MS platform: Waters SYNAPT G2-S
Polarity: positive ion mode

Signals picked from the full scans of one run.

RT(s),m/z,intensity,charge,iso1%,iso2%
179,182.958,4.8e2,-,-,-
179,207.982,2.7e2,-,-,-
179,235.167,2.2e2,-,-,-
179,144.986,2.2e2,-,-,-
179,131.075,1.9e2,-,-,-
179,152.973,1.7e2,-,-,-
180,142.959,2.9e2,-,-,-
180,89.064,1.6e2,-,-,-
182,250.119,2.2e2,-,-,-
182,187.123,2.0e2,-,-,-
182,183.108,1.9e2,-,-,-
182,272.877,1.5e2,-,-,-
182,189.935,1.4e2,-,-,-
182,98.979,4.2e2,-,-,-
182,140.955,3.1e2,-,-,-
182,162.931,1.5e2,-,-,-
184,161.007,5.6e2,-,-,-
184,241.881,2.9e2,-,-,-
184,140.996,2.7e2,-,-,-
184,217.101,1.9e2,-,-,-
184,171.924,1.2e2,-,-,-
184,210.109,9.6e1,-,-,-
185,193.927,4.5e2,-,-,-
185,121.965,1.9e2,-,-,-
185,115.000,1.7e2,-,-,-
185,258.882,1.3e2,-,-,-
186,109.962,2.3e2,-,-,-
186,177.954,2.0e2,-,-,-
186,301.074,1.9e2,-,-,-
187,114.977,1.9e2,-,-,-
187,280.870,1.8e2,-,-,-
187,161.127,1.8e2,-,-,-
188,99.963,4.3e2,-,-,-
188,262.860,2.8e2,-,-,-
188,172.128,1.5e2,-,-,-
188,195.907,3.2e2,-,-,-
188,112.965,3.0e2,-,-,-
188,127.949,2.5e2,-,-,-
188,219.933,2.2e2,-,-,-
191,229.140,3.5e2,-,-,-
